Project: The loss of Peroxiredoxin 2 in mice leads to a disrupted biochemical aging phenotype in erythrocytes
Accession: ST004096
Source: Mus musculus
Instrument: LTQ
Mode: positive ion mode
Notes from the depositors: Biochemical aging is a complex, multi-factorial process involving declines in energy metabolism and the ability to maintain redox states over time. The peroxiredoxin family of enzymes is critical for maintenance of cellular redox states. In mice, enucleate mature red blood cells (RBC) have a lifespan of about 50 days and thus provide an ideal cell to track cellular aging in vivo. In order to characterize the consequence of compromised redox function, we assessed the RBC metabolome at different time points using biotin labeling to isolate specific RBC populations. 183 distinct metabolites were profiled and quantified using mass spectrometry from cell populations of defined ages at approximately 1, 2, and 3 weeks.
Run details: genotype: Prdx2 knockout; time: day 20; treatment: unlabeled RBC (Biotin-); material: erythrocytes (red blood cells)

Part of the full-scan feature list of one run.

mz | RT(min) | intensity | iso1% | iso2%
886.2 | 6.23 | 1.7e4 | - | -
948.5 | 6.23 | 1.4e4 | - | -
499.1 | 6.23 | 1.4e4 | - | -
831.3 | 6.23 | 8.8e4 | 72 | -
445.4 | 6.23 | 7.1e4 | - | -
323.5 | 6.23 | 5.4e4 | - | -
304.0 | 6.23 | 5.2e4 | - | -
861.7 | 6.23 | 4.6e4 | - | -
415.4 | 6.23 | 3.6e4 | - | -
904.4 | 6.23 | 3.6e4 | - | -
749.6 | 6.23 | 3.4e4 | - | -
322.6 | 6.23 | 3.1e4 | - | -
311.3 | 6.23 | 3.1e4 | - | -
483.3 | 6.23 | 3.0e4 | - | -
737.8 | 6.23 | 2.8e4 | - | -
719.6 | 6.23 | 2.6e4 | - | -
272.2 | 6.23 | 2.6e4 | - | -
797.7 | 6.23 | 2.4e4 | - | -
840.9 | 6.23 | 2.3e4 | - | -
703.0 | 6.23 | 2.2e4 | - | -
319.6 | 6.23 | 2.1e4 | - | -
363.1 | 6.23 | 2.1e4 | - | -
713.5 | 6.23 | 1.7e4 | - | -
718.1 | 6.23 | 1.5e4 | - | -
465.3 | 6.23 | 1.2e4 | - | -
335.2 | 6.23 | 1.1e4 | - | -
811.4 | 6.24 | 9.1e4 | - | -
824.5 | 6.24 | 7.9e4 | - | -
834.4 | 6.24 | 7.2e4 | - | -
840.3 | 6.24 | 6.7e4 | - | -
439.1 | 6.24 | 6.5e4 | - | -
427.2 | 6.24 | 5.9e4 | 41 | -
223.1 | 6.24 | 5.7e4 | - | -
862.7 | 6.24 | 5.1e4 | - | -
874.4 | 6.24 | 4.2e4 | - | -
839.0 | 6.24 | 4.2e4 | - | -
447.2 | 6.24 | 4.0e4 | - | -
438.1 | 6.24 | 3.8e4 | - | -
797.3 | 6.24 | 3.8e4 | - | -
552.4 | 6.24 | 3.6e4 | - | -
896.4 | 6.24 | 3.4e4 | - | -
533.4 | 6.24 | 3.3e4 | - | -
747.5 | 6.24 | 3.3e4 | - | -
235.0 | 6.24 | 3.3e4 | - | -
467.9 | 6.24 | 3.3e4 | 41 | -
916.1 | 6.24 | 3.1e4 | - | -
293.0 | 6.24 | 3.0e4 | - | -
864.1 | 6.24 | 3.0e4 | - | -
477.1 | 6.24 | 3.0e4 | - | -
740.5 | 6.24 | 3.0e4 | - | -
877.7 | 6.24 | 2.9e4 | - | -
530.2 | 6.24 | 2.9e4 | - | -
750.6 | 6.24 | 2.8e4 | 47 | -
491.3 | 6.24 | 2.7e4 | - | -
510.3 | 6.24 | 2.6e4 | - | -
531.3 | 6.24 | 2.6e4 | - | -
326.2 | 6.24 | 2.5e4 | - | -
780.4 | 6.24 | 2.5e4 | - | -
461.4 | 6.24 | 2.3e4 | - | -
518.4 | 6.24 | 2.2e4 | - | -
755.5 | 6.24 | 2.1e4 | - | -
275.1 | 6.24 | 1.9e4 | - | -
817.5 | 6.24 | 1.8e4 | - | -
584.3 | 6.24 | 1.8e4 | - | -
867.8 | 6.24 | 1.6e4 | - | -
850.5 | 6.25 | 8.5e4 | - | -
477.9 | 6.25 | 8.2e4 | - | -
302.1 | 6.25 | 6.4e4 | - | -
875.5 | 6.25 | 4.3e4 | - | -
524.0 | 6.25 | 3.8e4 | - | -
312.4 | 6.25 | 3.1e4 | - | -
225.0 | 6.25 | 3.0e4 | - | -
663.3 | 6.25 | 2.8e4 | - | -
548.3 | 6.25 | 2.7e4 | - | -
258.1 | 6.25 | 2.6e4 | - | -
846.5 | 6.25 | 2.6e4 | - | -
317.8 | 6.25 | 2.5e4 | - | -
535.4 | 6.25 | 2.1e4 | - | -
481.3 | 6.25 | 2.0e4 | - | -
925.6 | 6.25 | 2.0e4 | - | -
870.0 | 6.25 | 1.7e4 | - | -
456.4 | 6.25 | 1.6e4 | - | -
918.4 | 6.25 | 1.6e4 | - | -
671.0 | 6.25 | 1.5e4 | - | -
635.9 | 6.25 | 1.4e4 | - | -
707.6 | 6.25 | 1.1e4 | - | -
860.0 | 6.25 | 8.9e4 | - | -
825.9 | 6.25 | 7.4e4 | - | -
279.1 | 6.25 | 5.4e4 | - | -
519.3 | 6.25 | 5.3e4 | - | -
432.4 | 6.25 | 4.9e4 | - | -
103.2 | 6.25 | 4.2e4 | - | -
450.0 | 6.25 | 4.1e4 | - | -
887.6 | 6.25 | 4.0e4 | - | -
284.1 | 6.25 | 3.2e4 | - | -
269.2 | 6.25 | 3.1e4 | - | -
292.0 | 6.25 | 2.9e4 | - | -
534.2 | 6.25 | 2.8e4 | - | -
332.0 | 6.25 | 2.6e4 | - | -
905.5 | 6.25 | 2.5e4 | - | -
254.1 | 6.25 | 2.4e4 | - | -
287.0 | 6.25 | 2.4e4 | - | -
249.0 | 6.25 | 2.4e4 | - | -
238.1 | 6.25 | 2.4e4 | - | -
605.6 | 6.25 | 2.2e4 | - | -
463.3 | 6.25 | 2.1e4 | - | -
253.1 | 6.25 | 2.0e4 | - | -
600.3 | 6.25 | 1.9e4 | - | -
772.5 | 6.25 | 1.8e4 | - | -
372.3 | 6.25 | 1.7e4 | - | -
225.2 | 6.25 | 1.7e4 | - | -
885.1 | 6.25 | 1.7e4 | - | -
900.6 | 6.25 | 1.5e4 | - | -
928.5 | 6.25 | 1.2e4 | - | -
615.8 | 6.25 | 1.1e4 | - | -
436.9 | 6.26 | 8.5e4 | - | -
851.3 | 6.26 | 8.1e4 | - | -
835.5 | 6.26 | 7.1e4 | - | -
294.0 | 6.26 | 3.2e4 | - | -
793.4 | 6.26 | 2.8e4 | - | -
547.3 | 6.26 | 2.8e4 | - | -
890.3 | 6.26 | 2.7e4 | - | -
839.5 | 6.26 | 2.4e4 | - | -
414.4 | 6.26 | 1.9e4 | - | -
315.0 | 6.26 | 1.8e4 | - | -
621.3 | 6.26 | 1.8e4 | - | -
444.0 | 6.26 | 1.5e4 | - | -
369.7 | 6.26 | 1.5e4 | - | -
899.6 | 6.26 | 1.4e4 | - | -
348.3 | 6.26 | 1.1e4 | - | -
835.0 | 6.27 | 9.2e4 | 52 | -
409.3 | 6.27 | 6.5e4 | - | -
807.6 | 6.27 | 5.8e4 | - | -
479.0 | 6.27 | 5.5e4 | 39 | -
914.1 | 6.27 | 4.6e4 | 74 | -
796.6 | 6.27 | 4.2e4 | - | -
280.1 | 6.27 | 3.9e4 | - | -
296.8 | 6.27 | 3.6e4 | - | -
361.7 | 6.27 | 3.6e4 | - | -
367.4 | 6.27 | 3.3e4 | - | -
222.0 | 6.27 | 3.1e4 | - | -
520.1 | 6.27 | 3.1e4 | - | -
362.4 | 6.27 | 3.0e4 | - | -
308.1 | 6.27 | 3.0e4 | - | -
239.2 | 6.27 | 2.7e4 | - | -
820.7 | 6.27 | 2.4e4 | - | -
668.7 | 6.27 | 2.4e4 | - | -
266.1 | 6.27 | 2.3e4 | - | -
664.3 | 6.27 | 2.1e4 | - | -
809.2 | 6.27 | 2.1e4 | - | -
321.7 | 6.27 | 2.0e4 | - | -
538.3 | 6.27 | 1.8e4 | - | -
443.3 | 6.27 | 1.7e4 | - | -
476.2 | 6.27 | 1.6e4 | - | -
781.5 | 6.27 | 1.6e4 | - | -
660.1 | 6.27 | 1.5e4 | - | -
486.1 | 6.27 | 1.5e4 | - | -
582.2 | 6.27 | 1.5e4 | - | -
773.6 | 6.27 | 1.5e4 | - | -
580.3 | 6.27 | 1.4e4 | - | -
585.6 | 6.27 | 1.4e4 | - | -
696.6 | 6.27 | 1.3e4 | - | -
729.6 | 6.27 | 1.2e4 | - | -
467.1 | 6.27 | 1.1e4 | - | -
431.3 | 6.27 | 7.1e4 | - | -
306.5 | 6.27 | 6.3e4 | - | -
322.3 | 6.27 | 5.1e4 | - | -
375.3 | 6.27 | 4.2e4 | - | -
251.1 | 6.27 | 3.7e4 | - | -
295.0 | 6.27 | 3.5e4 | - | -
792.3 | 6.27 | 3.2e4 | - | -
259.1 | 6.27 | 3.1e4 | - | -
271.1 | 6.27 | 2.7e4 | - | -
261.2 | 6.27 | 2.5e4 | - | -
286.1 | 6.27 | 2.4e4 | - | -
459.2 | 6.27 | 2.3e4 | - | -
242.1 | 6.27 | 2.2e4 | - | -
604.9 | 6.27 | 2.2e4 | - | -
754.9 | 6.27 | 2.2e4 | - | -
290.1 | 6.27 | 2.0e4 | - | -
610.9 | 6.27 | 1.9e4 | - | -
310.1 | 6.27 | 1.9e4 | - | -
639.2 | 6.27 | 1.9e4 | 65 | -
559.9 | 6.27 | 1.8e4 | - | -
773.3 | 6.27 | 1.7e4 | - | -
622.4 | 6.27 | 1.5e4 | - | -
403.4 | 6.27 | 1.5e4 | - | -
822.2 | 6.27 | 1.3e4 | - | -
550.1 | 6.27 | 1.3e4 | - | -
880.2 | 6.27 | 1.2e4 | - | -
234.0 | 6.28 | 6.8e4 | - | -
318.7 | 6.28 | 4.1e4 | - | -
320.7 | 6.28 | 3.0e4 | - | -
281.0 | 6.28 | 2.6e4 | - | -
237.0 | 6.28 | 2.1e4 | - | -
750.3 | 6.28 | 2.0e4 | - | -
469.2 | 6.28 | 2.0e4 | - | -
614.2 | 6.28 | 1.8e4 | - | -
551.2 | 6.28 | 1.7e4 | - | -
366.5 | 6.28 | 1.7e4 | - | -
385.4 | 6.29 | 3.4e4 | - | -
454.9 | 6.29 | 2.7e4 | - | -
191.1 | 6.29 | 3.0e4 | - | -
270.1 | 6.29 | 2.3e4 | - | -
505.1 | 6.29 | 1.8e4 | - | -
371.4 | 6.29 | 1.2e4 | - | -
426.1 | 6.30 | 5.8e4 | - | -
218.1 | 6.30 | 3.8e4 | - | -
546.2 | 6.30 | 3.4e4 | - | -
374.4 | 6.30 | 1.3e4 | - | -
483.8 | 6.30 | 1.1e4 | - | -
679.9 | 6.30 | 1.1e4 | - | -
246.0 | 6.31 | 8.8e4 | - | -
203.0 | 6.31 | 8.7e4 | - | -
408.4 | 6.31 | 2.6e4 | - | -
320.0 | 6.31 | 1.7e4 | - | -
570.1 | 6.31 | 1.7e4 | - | -
276.1 | 6.31 | 1.6e4 | - | -
104.2 | 6.31 | 5.6e4 | - | -
273.1 | 6.31 | 4.4e4 | - | -
325.3 | 6.31 | 4.2e4 | - | -
233.1 | 6.31 | 3.5e4 | - | -
216.1 | 6.31 | 3.2e4 | - | -
274.1 | 6.31 | 2.6e4 | - | -
289.1 | 6.31 | 1.9e4 | - | -
314.1 | 6.31 | 1.8e4 | - | -
351.0 | 6.31 | 1.4e4 | - | -
347.1 | 6.31 | 1.3e4 | - | -
387.2 | 6.31 | 1.3e4 | - | -
342.5 | 6.31 | 1.2e4 | - | -
215.1 | 6.32 | 3.0e4 | - | -
232.1 | 6.32 | 2.9e4 | - | -
248.0 | 6.32 | 2.5e4 | - | -
185.1 | 6.33 | 8.6e4 | - | -
202.0 | 6.33 | 6.6e4 | - | -
192.0 | 6.33 | 3.6e4 | - | -
134.2 | 6.33 | 3.2e4 | - | -
214.1 | 6.33 | 2.8e4 | - | -
509.6 | 6.33 | 1.1e4 | - | -
224.0 | 6.33 | 6.2e4 | - | -
245.2 | 6.33 | 3.9e4 | - | -
231.0 | 6.33 | 3.5e4 | - | -
244.1 | 6.33 | 2.2e4 | - | -
363.8 | 6.33 | 1.9e4 | - | -
183.1 | 6.34 | 5.2e4 | - | -
341.4 | 6.34 | 1.4e4 | - | -
393.1 | 6.34 | 1.3e4 | - | -
336.9 | 6.35 | 8.7e4 | 24 | -
410.9 | 6.35 | 6.7e4 | - | -
171.2 | 6.35 | 5.8e4 | - | -
255.1 | 6.35 | 2.9e4 | - | -
257.1 | 6.35 | 2.7e4 | - | -
118.2 | 6.35 | 2.3e4 | - | -
386.5 | 6.35 | 1.1e4 | - | -
336.7 | 6.35 | 8.0e4 | 26 | -
228.0 | 6.35 | 2.3e4 | - | -
210.9 | 6.36 | 4.1e4 | - | -
220.0 | 6.36 | 3.0e4 | - | -
363.2 | 6.36 | 1.8e4 | - | -
184.1 | 6.37 | 8.9e4 | - | -
407.3 | 6.37 | 2.1e4 | - | -
309.7 | 6.37 | 1.9e4 | - | -
353.0 | 6.37 | 1.7e4 | - | -
366.2 | 6.37 | 1.1e4 | - | -
193.2 | 6.37 | 4.5e4 | - | -
245.1 | 6.37 | 3.1e4 | - | -
299.0 | 6.37 | 2.9e4 | - | -
340.0 | 6.37 | 1.7e4 | - | -
606.9 | 6.37 | 1.1e4 | - | -
468.9 | 6.38 | 1.7e4 | 33 | -
496.6 | 6.38 | 1.5e4 | - | -
327.3 | 6.38 | 1.2e4 | - | -
256.1 | 6.39 | 3.6e4 | - | -
526.2 | 6.39 | 3.4e4 | - | -
313.1 | 6.39 | 2.9e4 | - | -
309.0 | 6.39 | 2.9e4 | - | -
125.1 | 6.39 | 1.5e4 | - | -
285.0 | 6.39 | 2.4e4 | - | -
136.1 | 6.40 | 6.3e4 | - | -
298.0 | 6.40 | 4.3e4 | - | -
252.1 | 6.40 | 2.3e4 | - | -
312.0 | 6.40 | 2.1e4 | - | -
282.0 | 6.40 | 2.1e4 | - | -
361.8 | 6.40 | 1.3e4 | - | -
243.1 | 6.41 | 2.3e4 | - | -
299.9 | 6.41 | 2.1e4 | - | -
316.1 | 6.41 | 1.5e4 | - | -
370.4 | 6.41 | 1.2e4 | - | -
806.7 | 6.41 | 1.1e4 | - | -
804.8 | 6.42 | 1.6e4 | - | -
277.0 | 6.43 | 1.6e4 | - | -
409.6 | 6.44 | 2.0e4 | - | -
250.0 | 6.45 | 2.2e4 | - | -
322.5 | 6.45 | 1.6e4 | - | -
170.1 | 6.45 | 4.7e4 | - | -
311.0 | 6.45 | 1.1e4 | - | -
124.1 | 6.46 | 9.0e4 | - | -
200.0 | 6.46 | 8.6e4 | - | -
146.2 | 6.46 | 3.0e4 | - | -
369.3 | 6.46 | 2.7e4 | - | -
313.0 | 6.46 | 2.6e4 | - | -
237.1 | 6.46 | 2.4e4 | - | -
158.2 | 6.46 | 2.3e4 | - | -
142.2 | 6.46 | 2.0e4 | - | -
408.6 | 6.46 | 1.6e4 | - | -
347.8 | 6.46 | 1.2e4 | - | -
392.0 | 6.46 | 1.1e4 | - | -
467.5 | 6.46 | 1.1e4 | - | -
482.8 | 6.47 | 1.7e4 | - | -
393.0 | 6.47 | 1.2e4 | - | -
368.3 | 6.47 | 1.1e4 | - | -
162.1 | 6.47 | 3.2e4 | - | -
356.0 | 6.47 | 1.1e4 | - | -
540.1 | 6.48 | 1.4e4 | - | -
318.1 | 6.48 | 1.1e4 | - | -
327.2 | 6.51 | 1.2e4 | - | -
310.2 | 6.53 | 1.2e4 | - | -
375.9 | 6.53 | 1.1e4 | - | -
410.1 | 6.54 | 2.7e4 | - | -
311.2 | 6.54 | 1.3e4 | - | -
426.0 | 6.54 | 1.2e4 | - | -
259.8 | 6.55 | 4.5e4 | - | -
127.2 | 6.57 | 8.4e4 | - | -
129.1 | 6.57 | 7.3e4 | - | -
131.1 | 6.57 | 4.5e4 | - | -
145.1 | 6.57 | 4.5e4 | - | -
138.2 | 6.57 | 4.1e4 | - | -
144.1 | 6.57 | 3.9e4 | - | -
126.2 | 6.57 | 3.6e4 | - | -
115.2 | 6.57 | 3.6e4 | - | -
128.2 | 6.57 | 3.5e4 | - | -
132.1 | 6.57 | 3.1e4 | - | -
116.2 | 6.57 | 3.0e4 | - | -
141.2 | 6.57 | 2.5e4 | - | -
140.2 | 6.57 | 2.2e4 | - | -
113.2 | 6.57 | 2.2e4 | - | -
156.2 | 6.57 | 2.1e4 | - | -
122.2 | 6.57 | 1.5e4 | - | -
410.5 | 6.60 | 1.5e4 | - | -
304.1 | 6.63 | 1.2e4 | - | -
336.8 | 6.65 | 5.5e4 | - | -
411.0 | 6.65 | 2.9e4 | - | -
805.5 | 6.65 | 1.4e4 | 63 | -
409.9 | 6.65 | 1.4e4 | - | -
336.7 | 6.69 | 2.7e4 | - | -
106.2 | 6.73 | 3.4e4 | - | -
120.2 | 6.73 | 2.7e4 | - | -
410.5 | 6.78 | 1.3e4 | - | -
411.0 | 6.83 | 1.5e4 | - | -
410.7 | 7.00 | 1.2e4 | - | -
411.8 | 7.01 | 1.2e4 | 40 | -
411.1 | 7.10 | 1.8e4 | - | -
394.4 | 7.11 | 5.8e4 | - | -
411.4 | 7.17 | 2.0e4 | - | -
394.5 | 7.22 | 7.0e4 | - | -
323.4 | 7.24 | 1.2e4 | - | -
411.8 | 7.25 | 1.8e4 | - | -
411.6 | 7.36 | 1.4e4 | - | -
411.3 | 7.45 | 1.5e4 | - | -
278.3 | 7.48 | 1.4e4 | - | -
